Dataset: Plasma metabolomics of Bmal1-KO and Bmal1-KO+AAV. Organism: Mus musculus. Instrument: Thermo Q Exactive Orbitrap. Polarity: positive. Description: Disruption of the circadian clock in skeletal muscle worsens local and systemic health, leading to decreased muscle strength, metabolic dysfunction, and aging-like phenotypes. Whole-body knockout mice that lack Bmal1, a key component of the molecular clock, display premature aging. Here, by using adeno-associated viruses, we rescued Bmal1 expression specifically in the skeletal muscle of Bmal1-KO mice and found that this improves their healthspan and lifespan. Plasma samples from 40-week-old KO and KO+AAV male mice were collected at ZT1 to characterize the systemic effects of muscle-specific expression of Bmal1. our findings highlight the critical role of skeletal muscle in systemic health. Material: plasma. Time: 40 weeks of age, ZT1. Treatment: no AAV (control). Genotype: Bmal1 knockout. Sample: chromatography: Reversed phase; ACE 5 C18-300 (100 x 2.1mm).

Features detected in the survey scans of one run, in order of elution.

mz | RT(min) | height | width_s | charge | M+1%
89.507 | 14.33 | 3.0e5 | 3 | - | -
407.335 | 14.33 | 1.1e5 | 4 | 1 | 25
429.317 | 14.33 | 1.0e5 | 4 | 1 | 26
259.190 | 14.35 | 1.9e5 | 3 | 1 | 12
185.117 | 14.36 | 1.3e5 | 37 | - | -
163.075 | 14.38 | 1.3e5 | 5 | - | -
380.336 | 14.40 | 8.3e5 | 4 | 1 | 22
219.174 | 14.40 | 7.8e5 | 4 | 1 | 15
363.309 | 14.40 | 2.8e5 | 4 | 1 | 25
261.242 | 14.40 | 1.5e5 | 3 | 1 | 13
195.122 | 14.40 | 2.2e5 | 11 | - | -
281.258 | 14.42 | 1.5e5 | 3 | 1 | 16
89.507 | 14.42 | 3.4e5 | 5 | - | -
269.246 | 14.43 | 2.0e5 | 4 | 1 | 18
336.309 | 14.48 | 4.7e5 | 3 | 1 | 21
828.549 | 14.48 | 4.0e5 | 87 | - | -
151.096 | 14.48 | 4.2e5 | 11 | 1 | 7
829.552 | 14.51 | 2.2e5 | 82 | - | -
89.507 | 14.53 | 4.6e5 | 6 | - | -
255.231 | 14.54 | 1.5e5 | 20 | - | -
227.200 | 14.56 | 6.0e5 | 5 | - | -
614.482 | 14.58 | 1.3e5 | 5 | - | -
89.507 | 14.59 | 4.6e5 | 2 | - | -
107.070 | 14.59 | 1.6e5 | 12 | - | -
89.507 | 14.61 | 4.2e5 | 1 | - | -
482.323 | 14.61 | 6.1e5 | 3 | 1 | 27
273.184 | 14.62 | 1.1e5 | 3 | - | -
277.179 | 14.62 | 1.9e5 | 3 | 1 | 19
570.456 | 14.65 | 3.2e5 | 5 | 1 | 31
546.351 | 14.65 | 2.7e5 | 5 | 1 | 31
89.507 | 14.66 | 5.6e5 | 4 | - | -
319.283 | 14.67 | 2.1e5 | 8 | 1 | 23
341.265 | 14.67 | 1.0e5 | 7 | - | -
163.075 | 14.69 | 8.3e5 | 7 | 1 | 11
365.134 | 14.69 | 2.1e5 | 7 | 1 | 22
343.153 | 14.69 | 5.0e5 | 7 | 1 | 21
330.335 | 14.69 | 3.6e5 | 4 | 1 | 23
360.179 | 14.69 | 1.7e5 | 7 | 1 | 23
448.341 | 14.71 | 1.2e5 | 3 | 1 | 35
89.507 | 14.71 | 6.1e5 | 2 | - | -
526.430 | 14.71 | 6.2e5 | 5 | - | -
371.257 | 14.71 | 1.3e5 | 38 | - | -
89.507 | 14.73 | 5.5e5 | 1 | - | -
527.433 | 14.73 | 1.9e5 | 5 | 1 | 20
90.507 | 14.75 | 1.4e5 | 26 | - | -
89.507 | 14.75 | 5.5e5 | 1 | - | -
389.267 | 14.76 | 3.2e5 | 40 | - | -
84.064 | 14.77 | 2.8e5 | 94 | - | -
810.597 | 14.77 | 8.0e5 | 91 | 1 | 47
832.582 | 14.77 | 6.8e5 | 57 | 1 | 51
854.567 | 14.77 | 3.7e5 | 33 | 1 | 57
156.042 | 14.77 | 1.8e5 | 29 | - | -
223.096 | 14.77 | 1.2e5 | 4 | 1 | 17
734.567 | 14.78 | 1.2e5 | 143 | - | -
730.536 | 14.78 | 1.2e5 | 36 | 1 | 46
812.611 | 14.78 | 3.2e5 | 147 | - | -
206.166 | 14.78 | 1.2e5 | 4 | - | -
90.507 | 14.79 | 1.8e5 | 5 | - | -
165.091 | 14.80 | 2.1e5 | 5 | - | -
91.054 | 14.80 | 3.8e5 | 3 | - | -
483.407 | 14.80 | 3.6e5 | 5 | - | -
89.507 | 14.81 | 6.6e5 | 1 | - | -
335.124 | 14.81 | 3.2e5 | 3 | 1 | 21
190.049 | 14.81 | 1.3e5 | 5 | - | -
465.377 | 14.81 | 1.1e5 | 4 | - | -
228.231 | 14.81 | 1.0e5 | 5 | - | -
301.140 | 14.81 | 4.8e5 | 4 | 1 | 18
130.521 | 14.81 | 1.0e5 | 66 | - | -
424.340 | 14.82 | 2.9e5 | 4 | 1 | 27
233.189 | 14.82 | 1.0e5 | 3 | - | -
275.257 | 14.82 | 4.5e5 | 3 | 1 | 17
297.240 | 14.82 | 1.1e5 | 4 | - | -
89.507 | 14.84 | 5.7e5 | 2 | - | -
90.507 | 14.84 | 1.6e5 | 1 | - | -
336.326 | 14.84 | 9.9e4 | 6 | 1 | 30
380.336 | 14.85 | 1.2e5 | 5 | - | -
310.161 | 14.85 | 4.8e5 | 5 | 2 | 35
239.148 | 14.86 | 1.2e5 | 5 | - | -
209.189 | 14.86 | 1.1e5 | 8 | - | -
562.325 | 14.86 | 2.5e5 | 5 | 1 | 27
311.162 | 14.87 | 1.0e5 | 4 | - | -
89.507 | 14.87 | 5.7e5 | 2 | - | -
89.507 | 14.89 | 5.9e5 | 1 | - | -
443.333 | 14.89 | 1.8e5 | 5 | - | -
421.351 | 14.89 | 1.8e5 | 5 | - | -
304.299 | 14.90 | 9.7e4 | 14 | - | -
463.129 | 14.91 | 3.1e5 | 3 | 1 | 42
90.507 | 14.91 | 1.8e5 | 7 | - | -
223.063 | 14.91 | 1.2e5 | 3 | - | -
89.507 | 14.91 | 6.4e5 | 2 | - | -
445.118 | 14.91 | 2.4e5 | 3 | 1 | 43
480.156 | 14.91 | 1.6e5 | 3 | 1 | 42
297.081 | 14.91 | 1.0e5 | 3 | 1 | 27
319.283 | 14.92 | 1.1e5 | 3 | - | -
371.100 | 14.92 | 1.0e5 | 3 | 1 | 35
336.309 | 14.92 | 1.4e5 | 3 | 1 | 21
550.385 | 14.94 | 3.2e5 | 5 | 1 | 37
377.325 | 14.95 | 5.6e5 | 5 | - | -
399.307 | 14.95 | 1.5e5 | 4 | - | -
89.507 | 14.96 | 6.4e5 | 2 | - | -
195.122 | 14.96 | 3.4e5 | 6 | - | -
113.964 | 14.96 | 2.0e5 | 70 | - | -
340.356 | 14.96 | 1.6e5 | 25 | - | -
490.383 | 14.97 | 1.8e5 | 5 | 2 | 61
378.328 | 14.97 | 1.3e5 | 5 | - | -
89.507 | 14.98 | 6.4e5 | 1 | - | -
77.999 | 14.98 | 9.9e4 | 68 | - | -
89.507 | 15.00 | 6.6e5 | 1 | - | -
275.257 | 15.02 | 2.4e5 | 3 | 1 | 18
292.284 | 15.02 | 9.5e4 | 3 | - | -
151.096 | 15.03 | 8.2e5 | 6 | 1 | 7
355.281 | 15.04 | 2.0e5 | 5 | - | -
269.246 | 15.04 | 1.1e5 | 17 | - | -
333.299 | 15.04 | 4.1e5 | 5 | 1 | 21
156.042 | 15.05 | 1.5e5 | 31 | - | -
90.507 | 15.05 | 2.0e5 | 6 | - | -
99.014 | 15.05 | 2.0e5 | 74 | - | -
141.958 | 15.10 | 3.1e5 | 73 | - | -
241.215 | 15.10 | 2.2e5 | 6 | 1 | 14
90.507 | 15.11 | 1.8e5 | 3 | - | -
89.507 | 15.13 | 7.0e5 | 8 | - | -
813.615 | 15.13 | 1.4e5 | 146 | - | -
417.335 | 15.13 | 2.1e5 | 3 | 1 | 28
97.515 | 15.13 | 2.0e5 | 87 | - | -
111.117 | 15.14 | 7.4e5 | 3 | 1 | 9
304.247 | 15.14 | 2.0e5 | 3 | 1 | 22
403.231 | 15.14 | 1.7e5 | 3 | - | -
287.221 | 15.14 | 1.7e5 | 3 | 1 | 18
519.404 | 15.14 | 2.6e5 | 5 | 2 | 54
510.890 | 15.14 | 1.1e5 | 5 | 2 | 62
89.060 | 15.15 | 1.1e5 | 23 | - | -
107.070 | 15.15 | 3.3e5 | 5 | - | -
289.273 | 15.15 | 2.1e5 | 6 | - | -
311.255 | 15.15 | 1.5e5 | 6 | 1 | 20
306.299 | 15.16 | 1.6e5 | 6 | 1 | 24
89.507 | 15.18 | 6.6e5 | 3 | - | -
144.982 | 15.19 | 3.8e5 | 120 | - | -
146.980 | 15.20 | 1.8e5 | 122 | - | -
89.507 | 15.20 | 7.0e5 | 5 | - | -
110.522 | 15.20 | 6.8e5 | 90 | - | -
703.573 | 15.20 | 6.7e5 | 67 | 1 | 46
154.990 | 15.20 | 3.8e5 | 87 | - | -
399.306 | 15.20 | 1.0e5 | 3 | - | -
349.200 | 15.20 | 9.4e4 | 3 | 1 | 21
748.525 | 15.21 | 1.4e5 | 26 | 1 | 53
109.023 | 15.23 | 5.1e5 | 87 | - | -
540.446 | 15.24 | 1.6e5 | 6 | 1 | 34
510.390 | 15.25 | 1.1e5 | 7 | - | -
280.262 | 15.27 | 1.7e5 | 3 | 1 | 18
89.507 | 15.30 | 6.6e5 | 1 | - | -
539.911 | 15.31 | 1.1e5 | 5 | - | -
496.419 | 15.32 | 3.6e5 | 6 | 1 | 29
548.424 | 15.32 | 2.9e5 | 5 | 2 | 65
778.534 | 15.32 | 1.8e5 | 52 | - | -
90.507 | 15.33 | 1.8e5 | 5 | - | -
89.507 | 15.34 | 7.0e5 | 2 | - | -
89.507 | 15.37 | 6.5e5 | 2 | - | -
303.231 | 15.38 | 1.7e5 | 4 | 1 | 20
89.507 | 15.39 | 6.3e5 | 1 | - | -
452.393 | 15.40 | 6.6e5 | 7 | 1 | 27
89.507 | 15.40 | 6.6e5 | 1 | - | -
90.507 | 15.42 | 2.0e5 | 3 | - | -
89.507 | 15.42 | 6.3e5 | 4 | - | -
443.372 | 15.44 | 1.1e5 | 3 | 1 | 28
228.231 | 15.45 | 1.6e5 | 4 | 1 | 17
352.320 | 15.46 | 2.2e5 | 4 | 1 | 23
90.507 | 15.48 | 1.7e5 | 2 | - | -
577.947 | 15.48 | 1.5e5 | 6 | - | -
391.340 | 15.49 | 2.6e5 | 7 | 1 | 24
538.385 | 15.50 | 2.8e5 | 5 | 1 | 27
195.122 | 15.50 | 1.8e5 | 9 | - | -
568.932 | 15.50 | 1.1e5 | 5 | 2 | 64
577.445 | 15.50 | 2.6e5 | 5 | 1 | 32
725.555 | 15.51 | 1.1e5 | 51 | - | -
90.507 | 15.52 | 1.9e5 | 4 | - | -
89.507 | 15.53 | 6.1e5 | 1 | - | -
701.558 | 15.53 | 1.8e5 | 32 | - | -
415.319 | 15.55 | 1.1e5 | 3 | - | -
89.507 | 15.55 | 5.9e5 | 2 | - | -
781.554 | 15.56 | 4.0e5 | 57 | - | -
89.507 | 15.58 | 5.7e5 | 3 | - | -
251.046 | 15.58 | 2.1e5 | 3 | 1 | 14
342.277 | 15.58 | 1.1e5 | 27 | 2 | 50
347.314 | 15.59 | 2.1e5 | 7 | 1 | 23
364.341 | 15.59 | 7.3e5 | 7 | 1 | 22
151.096 | 15.59 | 5.5e5 | 7 | 1 | 8
90.507 | 15.60 | 1.9e5 | 4 | - | -
369.302 | 15.60 | 1.3e5 | 7 | 1 | 24
780.551 | 15.61 | 8.8e5 | 60 | - | -
802.533 | 15.61 | 9.5e4 | 42 | - | -
388.341 | 15.62 | 1.8e5 | 9 | 1 | 29
89.507 | 15.62 | 5.7e5 | 1 | - | -
371.314 | 15.63 | 9.2e5 | 9 | 1 | 25
393.296 | 15.65 | 1.8e5 | 9 | 1 | 24
343.284 | 15.66 | 4.0e5 | 39 | - | -
606.968 | 15.66 | 1.4e5 | 7 | 2 | 45
89.507 | 15.66 | 5.3e5 | 3 | - | -
90.507 | 15.68 | 1.9e5 | 7 | - | -
606.466 | 15.68 | 1.9e5 | 6 | - | -
343.786 | 15.69 | 1.8e5 | 37 | - | -
